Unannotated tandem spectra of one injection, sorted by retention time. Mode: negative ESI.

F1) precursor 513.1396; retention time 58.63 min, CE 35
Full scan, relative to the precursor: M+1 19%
495.2297 44
471.3616 32
469.2697 562
409.1597 187
367.1346 245
349.1415 999
325.2360 65
289.2380 34
187.0849 36
162.9670 414

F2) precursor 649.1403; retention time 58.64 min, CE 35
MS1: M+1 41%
632.3032 443
631.3267 540
617.4434 865
606.3574 999
605.5344 644
590.1839 435
588.4692 698
585.3395 483
504.3853 450
417.1996 428

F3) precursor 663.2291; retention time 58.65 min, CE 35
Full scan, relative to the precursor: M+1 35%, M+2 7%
646.4440 35
632.3257 999
631.3602 496
620.2886 58
614.3495 30
588.3267 366
587.4067 241
572.2044 26
546.2638 21
520.1863 49

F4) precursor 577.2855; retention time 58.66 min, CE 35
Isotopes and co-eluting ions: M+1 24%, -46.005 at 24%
559.3003 243
531.4284 999
517.4202 122
503.3439 178
475.4333 122
461.2264 148
429.4272 262
401.3063 107
337.3005 158
269.0914 223

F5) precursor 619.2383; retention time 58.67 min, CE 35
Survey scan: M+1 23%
601.3314 747
575.3978 283
574.5474 249
559.3181 275
515.3624 634
475.2741 235
474.2864 999
473.1664 786
472.2233 556
429.9304 264

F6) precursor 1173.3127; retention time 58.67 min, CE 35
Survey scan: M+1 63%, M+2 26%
1155.5288 13
1129.3240 999
1123.4543 15
1087.5078 12
1027.2928 17
985.3561 15
984.5619 12
965.2325 18
764.2574 16
469.2394 42

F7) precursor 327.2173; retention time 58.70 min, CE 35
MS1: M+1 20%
309.2683 332
291.2389 480
273.2685 61
239.1815 113
229.2393 398
221.1631 129
211.2332 169
209.1334 59
201.1903 175
171.0528 999

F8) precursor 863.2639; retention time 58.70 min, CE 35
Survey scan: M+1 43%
845.2639 13
844.6027 24
843.7287 12
819.2396 999
803.1865 11

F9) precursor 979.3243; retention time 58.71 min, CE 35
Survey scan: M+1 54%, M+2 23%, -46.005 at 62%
961.5971 428
947.5484 652
934.9539 360
919.7358 291
856.4590 295
785.3437 274
675.8201 519
621.2520 334
589.3290 377
545.1364 999

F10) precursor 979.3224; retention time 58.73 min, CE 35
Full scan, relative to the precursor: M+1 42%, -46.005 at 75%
961.6562 372
960.9744 629
943.1935 507
935.5338 999
909.4930 721
755.3228 590
661.3162 696
601.2315 535
545.9853 410
352.2463 609

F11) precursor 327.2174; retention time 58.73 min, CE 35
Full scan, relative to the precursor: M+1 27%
309.2415 243
291.2207 403
273.3424 34
247.2273 48
239.2229 115
229.2441 257
221.2463 79
211.0920 128
201.1942 154
171.0394 999

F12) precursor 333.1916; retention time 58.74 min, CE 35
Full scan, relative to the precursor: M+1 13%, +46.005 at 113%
315.3255 999
297.1436 89
289.2622 164
287.0979 129
273.1973 72
271.3161 188
270.2463 44
259.2097 60
243.7747 24
217.1642 25

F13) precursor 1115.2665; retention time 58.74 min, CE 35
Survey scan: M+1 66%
1083.6301 14
1071.1252 343
1028.8704 26
1027.2812 999
985.3706 27
952.5077 36
921.6434 13
821.4987 20
689.4536 17
651.1872 13

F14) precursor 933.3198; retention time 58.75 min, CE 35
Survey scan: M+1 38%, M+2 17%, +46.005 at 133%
889.5722 51
888.9304 31
799.2555 650
771.3141 71
757.3538 999
739.2975 66
623.4195 45
433.2744 35
415.3225 80
397.2985 48

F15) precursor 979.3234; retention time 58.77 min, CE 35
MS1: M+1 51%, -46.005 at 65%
962.4963 500
957.5745 866
947.4072 999
935.3051 997
934.3048 492
817.3887 959
797.6949 555
771.3287 428
739.1080 505
544.9832 539

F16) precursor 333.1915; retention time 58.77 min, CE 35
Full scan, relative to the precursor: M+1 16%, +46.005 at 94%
315.3402 999
305.2127 45
297.2870 85
289.2054 146
287.1733 169
273.0995 102
271.2486 48
261.1043 53
255.1416 66
198.9908 28

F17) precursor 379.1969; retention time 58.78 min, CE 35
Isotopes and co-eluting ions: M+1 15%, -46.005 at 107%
361.3438 999
359.1516 225
351.1660 126
341.0650 290
335.1987 447
333.0547 470
307.0886 133
305.3704 115
275.0465 172
198.8910 105

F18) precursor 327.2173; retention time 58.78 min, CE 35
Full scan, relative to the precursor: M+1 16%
309.2553 257
291.3130 345
273.3324 52
247.2880 47
239.1270 112
229.1415 216
211.1077 103
209.1915 38
201.2095 148
171.0500 999

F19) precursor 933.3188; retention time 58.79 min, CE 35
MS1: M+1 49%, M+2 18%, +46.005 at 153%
889.3454 93
809.3668 48
799.3216 594
771.4487 41
757.3635 999
739.3760 69
623.2922 58
415.2343 80
397.2809 56
295.1270 25

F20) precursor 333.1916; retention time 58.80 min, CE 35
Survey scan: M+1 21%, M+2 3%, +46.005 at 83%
316.9065 37
315.2930 999
313.1445 66
297.2671 60
289.3229 62
287.1337 48
273.1840 122
255.2381 86
221.1430 79
141.1352 57

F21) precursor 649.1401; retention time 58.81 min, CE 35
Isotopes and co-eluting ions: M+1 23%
634.6038 176
631.2352 551
617.1808 404
613.3854 140
605.3139 999
587.3849 76
572.3212 101
547.2193 90
543.4507 118
477.3677 151

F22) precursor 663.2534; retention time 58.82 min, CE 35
645.2602 11
631.1942 999
619.2962 56
587.4857 352
586.7777 78
545.2401 19
539.2792 17

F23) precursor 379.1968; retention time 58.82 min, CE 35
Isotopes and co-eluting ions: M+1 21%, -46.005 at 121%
361.3776 199
359.1332 281
342.3610 253
341.3923 199
335.1542 583
333.2615 999
321.2782 272
317.3322 320
299.3575 514
290.8677 216

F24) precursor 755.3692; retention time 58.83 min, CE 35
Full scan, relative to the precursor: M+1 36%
733.0271 17
717.1643 12
713.4733 21
711.4988 999
563.2121 12
545.1801 11

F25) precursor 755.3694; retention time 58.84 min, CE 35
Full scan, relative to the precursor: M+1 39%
737.2925 14
711.4662 999
709.5291 11
593.0271 12

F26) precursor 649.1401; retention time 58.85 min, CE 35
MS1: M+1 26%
631.2635 290
617.2597 157
616.2586 381
613.5012 111
605.3513 999
573.1452 104
563.2640 111
547.4619 262
546.5165 91
504.5357 100

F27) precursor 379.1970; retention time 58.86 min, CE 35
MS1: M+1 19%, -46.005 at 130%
361.2017 626
360.2490 140
359.1339 194
343.1394 184
335.3922 999
333.2509 529
317.0499 210
291.2829 248
243.2824 199
211.1850 193

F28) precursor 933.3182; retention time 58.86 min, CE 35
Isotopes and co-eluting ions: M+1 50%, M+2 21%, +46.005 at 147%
889.4124 93
799.3528 698
771.3909 32
757.3674 999
739.3525 78
623.2626 49
415.2087 90
397.1629 62
389.2050 29
355.1423 28

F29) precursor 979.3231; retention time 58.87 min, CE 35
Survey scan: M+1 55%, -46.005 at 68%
963.9208 935
961.5725 576
935.5017 999
904.1800 469
893.7492 598
806.2675 559
758.3190 568
710.3652 540
570.3858 369
388.2309 387

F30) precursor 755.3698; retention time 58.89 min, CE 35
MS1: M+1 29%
711.5605 999
669.3421 11

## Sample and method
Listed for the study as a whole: Petroselinum crispum, blank sample
MS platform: LTQ-FT (Thermo Fisher Scientific)
Sample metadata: treatment: cultivation shelf grown, 15N labeled; tissue: shoot; cultivar: Paramount; organism: Petroselinum crispum
Title: LC-MS analysis of parsley
Repository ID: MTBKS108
